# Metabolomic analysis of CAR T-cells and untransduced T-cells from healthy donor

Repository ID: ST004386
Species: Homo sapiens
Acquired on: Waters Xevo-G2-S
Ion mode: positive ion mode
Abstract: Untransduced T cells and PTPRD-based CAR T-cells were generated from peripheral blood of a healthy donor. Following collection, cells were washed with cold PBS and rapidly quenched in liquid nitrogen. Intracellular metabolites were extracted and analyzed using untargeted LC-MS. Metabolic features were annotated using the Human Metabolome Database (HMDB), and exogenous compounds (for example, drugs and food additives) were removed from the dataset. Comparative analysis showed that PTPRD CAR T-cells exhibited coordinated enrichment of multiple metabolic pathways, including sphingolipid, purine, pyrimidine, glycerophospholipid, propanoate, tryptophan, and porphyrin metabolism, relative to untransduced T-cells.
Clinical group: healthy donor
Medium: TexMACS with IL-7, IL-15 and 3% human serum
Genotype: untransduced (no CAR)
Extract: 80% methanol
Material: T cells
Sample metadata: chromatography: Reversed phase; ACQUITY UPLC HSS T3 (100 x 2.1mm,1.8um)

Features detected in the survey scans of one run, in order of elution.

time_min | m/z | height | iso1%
3.46 | 242.119 | 5.6e4 | 10
3.46 | 142.978 | 5.2e4 | -
3.48 | 231.102 | 5.5e4 | 9
3.61 | 258.191 | 4.1e4 | 17
3.63 | 243.203 | 3.3e4 | 27
3.78 | 126.982 | 5.5e4 | -
3.81 | 215.106 | 7.7e4 | 10
3.81 | 301.165 | 3.4e4 | -
3.92 | 144.092 | 2.3e5 | 12
3.92 | 118.075 | 1.9e5 | 9
3.92 | 170.074 | 1.1e5 | 12
3.92 | 159.104 | 1.0e5 | 12
3.92 | 143.084 | 6.8e4 | -
3.92 | 132.092 | 6.2e4 | 11
3.92 | 117.067 | 5.6e4 | -
3.92 | 115.064 | 4.5e4 | -
3.92 | 130.076 | 4.2e4 | 13
3.92 | 188.331 | 4.2e4 | -
3.92 | 142.077 | 3.8e4 | -
3.92 | 227.097 | 3.2e4 | 14
3.95 | 384.804 | 3.4e4 | 50
3.99 | 298.121 | 1.6e5 | 14
3.99 | 155.167 | 1.0e5 | 11
3.99 | 136.073 | 4.6e4 | 9
4.00 | 316.237 | 9.6e4 | 19
4.14 | 249.177 | 9.1e4 | 15
4.16 | 239.168 | 1.1e5 | 11
4.16 | 277.127 | 5.4e4 | -
4.16 | 323.128 | 5.1e4 | 12
4.16 | 139.063 | 3.4e4 | -
4.16 | 284.230 | 3.3e4 | -
4.17 | 219.072 | 5.0e4 | 8
4.19 | 265.046 | 2.5e5 | 12
4.19 | 181.327 | 1.9e5 | -
4.19 | 124.060 | 1.6e5 | 7
4.19 | 130.537 | 1.4e5 | -
4.19 | 110.018 | 1.2e5 | -
4.19 | 151.050 | 1.0e5 | 11
4.19 | 445.126 | 6.1e4 | -
4.19 | 383.149 | 6.0e4 | 20
4.19 | 290.097 | 5.5e4 | -
4.19 | 200.061 | 4.1e4 | 19
4.19 | 384.803 | 3.9e4 | -
4.19 | 249.067 | 3.7e4 | -
4.19 | 312.039 | 3.1e4 | -
4.19 | 122.548 | 2.8e4 | -
4.19 | 306.075 | 2.7e4 | -
4.21 | 593.598 | 2.6e5 | 4
4.21 | 593.347 | 2.2e5 | 85
4.21 | 275.132 | 2.0e5 | 11
4.21 | 594.100 | 8.6e4 | -
4.21 | 790.794 | 4.4e4 | 131
4.24 | 585.423 | 4.6e4 | 35
4.24 | 623.126 | 3.3e4 | -
4.24 | 208.111 | 3.2e4 | -
4.31 | 246.190 | 2.1e5 | 15
4.33 | 321.178 | 7.0e4 | -
4.33 | 526.404 | 3.4e4 | 61
4.35 | 130.170 | 1.1e5 | 10
4.35 | 132.113 | 3.9e4 | -
4.35 | 244.138 | 3.6e4 | -
4.41 | 498.309 | 4.5e4 | -
4.41 | 498.058 | 4.3e4 | 65
4.41 | 663.744 | 2.7e4 | 99
4.43 | 335.134 | 9.4e4 | 18
4.48 | 345.181 | 4.1e4 | 19
4.50 | 316.237 | 1.2e5 | 20
4.53 | 526.405 | 3.0e4 | 67
4.58 | 413.175 | 6.4e4 | 21
4.58 | 281.122 | 4.3e4 | 13
4.60 | 599.441 | 1.0e5 | 37
4.60 | 319.162 | 4.8e4 | -
4.61 | 300.222 | 5.0e4 | 35
4.61 | 626.521 | 3.8e4 | -
4.61 | 626.664 | 3.5e4 | -
4.61 | 626.378 | 3.4e4 | -
4.63 | 730.773 | 5.1e4 | 68
4.63 | 730.606 | 4.0e4 | 114
4.65 | 130.019 | 3.6e4 | -
4.67 | 116.080 | 6.7e4 | -
4.67 | 262.081 | 5.3e4 | -
4.68 | 245.119 | 4.5e4 | -
4.70 | 187.016 | 7.0e4 | -
4.72 | 830.488 | 2.3e5 | -
4.72 | 831.488 | 2.3e5 | -
4.72 | 711.990 | 2.0e5 | 45
4.72 | 712.848 | 2.0e5 | -
4.72 | 623.368 | 1.9e5 | -
4.72 | 623.494 | 1.8e5 | -
4.72 | 623.619 | 1.5e5 | -
4.72 | 623.243 | 1.3e5 | 73
4.72 | 996.784 | 1.1e5 | 13
4.72 | 996.983 | 1.1e5 | -
4.72 | 997.183 | 8.2e4 | -
4.72 | 996.583 | 8.0e4 | 34
4.72 | 837.147 | 5.7e4 | -
4.72 | 623.119 | 5.5e4 | 21
4.72 | 997.383 | 5.2e4 | -
4.72 | 623.870 | 5.0e4 | -
4.72 | 717.698 | 4.2e4 | -
4.72 | 836.979 | 4.2e4 | 126
4.72 | 837.481 | 4.2e4 | -
4.72 | 834.648 | 4.1e4 | 82
4.72 | 996.382 | 3.5e4 | -
4.72 | 717.983 | 2.9e4 | -
4.72 | 839.639 | 2.8e4 | 95
4.72 | 834.481 | 2.8e4 | 156
4.72 | 623.994 | 2.7e4 | -
4.73 | 249.178 | 8.6e4 | 14
4.73 | 717.843 | 2.9e4 | -
4.75 | 161.078 | 1.2e5 | 14
4.75 | 367.158 | 7.5e4 | 15
4.75 | 328.260 | 5.6e4 | 16
4.75 | 300.226 | 5.1e4 | 12
4.77 | 144.092 | 3.7e4 | -
4.80 | 272.208 | 6.5e4 | 15
4.80 | 375.883 | 2.8e4 | -
4.82 | 319.163 | 2.0e5 | 14
4.82 | 141.970 | 1.7e5 | -
4.85 | 196.017 | 9.4e4 | 9
4.85 | 379.225 | 8.0e4 | 18
4.85 | 882.645 | 6.7e4 | 52
4.85 | 294.885 | 4.7e4 | 50
4.87 | 441.825 | 6.6e4 | 56
4.89 | 452.298 | 9.1e4 | 78
4.91 | 599.441 | 1.2e5 | 35
4.91 | 300.725 | 4.4e4 | -
4.94 | 826.327 | 2.3e5 | 5
4.94 | 708.424 | 2.1e5 | -
4.94 | 708.568 | 2.1e5 | -
4.94 | 826.161 | 1.7e5 | 128
4.94 | 826.661 | 1.7e5 | -
4.94 | 708.281 | 1.6e5 | 6
4.94 | 708.710 | 1.6e5 | -
4.94 | 708.853 | 9.2e4 | -
4.94 | 825.992 | 6.8e4 | -
4.94 | 620.123 | 6.7e4 | -
4.94 | 619.998 | 6.5e4 | -
4.94 | 826.994 | 6.3e4 | -
4.94 | 708.138 | 6.1e4 | 44
4.94 | 708.997 | 5.9e4 | -
4.94 | 619.872 | 5.3e4 | 71
4.94 | 620.248 | 4.7e4 | -
4.94 | 991.591 | 3.8e4 | -
4.94 | 991.391 | 3.7e4 | -
4.94 | 991.792 | 3.0e4 | -
4.94 | 991.187 | 2.7e4 | 39
5.01 | 335.195 | 8.3e4 | 15
5.03 | 275.169 | 1.2e5 | 13
5.03 | 167.026 | 2.7e4 | -
5.04 | 693.557 | 3.7e4 | -
5.06 | 389.211 | 7.5e4 | -
5.08 | 523.316 | 2.3e5 | -
5.08 | 522.914 | 2.1e5 | -
5.08 | 653.642 | 1.4e5 | -
5.08 | 523.517 | 1.3e5 | -
5.08 | 653.392 | 9.0e4 | 123
5.08 | 523.717 | 6.2e4 | -
5.08 | 825.810 | 3.4e4 | -
5.08 | 441.824 | 2.8e4 | -
5.09 | 661.599 | 2.5e5 | -
5.09 | 690.984 | 2.5e5 | -
5.09 | 1251.217 | 2.4e5 | 29
5.09 | 676.403 | 2.4e5 | -
5.09 | 1004.167 | 2.3e5 | 25
5.09 | 1247.223 | 2.3e5 | 91
5.09 | 773.960 | 2.3e5 | 52
5.09 | 691.128 | 2.2e5 | -
5.09 | 656.203 | 2.2e5 | -
5.09 | 713.847 | 2.2e5 | -
5.09 | 676.834 | 2.2e5 | -
5.09 | 626.238 | 2.0e5 | -
5.09 | 718.122 | 1.9e5 | -
5.09 | 655.600 | 1.9e5 | 24
5.09 | 690.841 | 1.9e5 | -
5.09 | 840.807 | 1.9e5 | 34
5.09 | 1004.569 | 1.9e5 | 78
5.09 | 830.974 | 1.9e5 | 126
5.09 | 661.801 | 1.8e5 | -
5.09 | 626.112 | 1.8e5 | 41
5.09 | 661.200 | 1.7e5 | 26
5.09 | 1250.965 | 1.6e5 | 127
5.09 | 619.615 | 1.6e5 | -
5.09 | 691.270 | 1.6e5 | -
5.09 | 626.362 | 1.6e5 | -
5.09 | 1246.975 | 1.5e5 | 173
5.09 | 707.989 | 1.5e5 | -
5.09 | 1251.721 | 1.5e5 | 62
5.09 | 997.581 | 1.5e5 | -
5.09 | 836.641 | 1.5e5 | -
5.09 | 676.976 | 1.4e5 | -
5.09 | 1003.964 | 1.4e5 | 35
5.09 | 773.709 | 1.4e5 | 140
5.09 | 788.804 | 1.3e5 | 71
5.09 | 656.402 | 1.3e5 | -
5.09 | 618.867 | 1.3e5 | -
5.09 | 691.413 | 1.3e5 | -
5.09 | 1005.770 | 1.3e5 | -
5.09 | 844.477 | 1.2e5 | 104
5.09 | 1255.208 | 1.2e5 | -
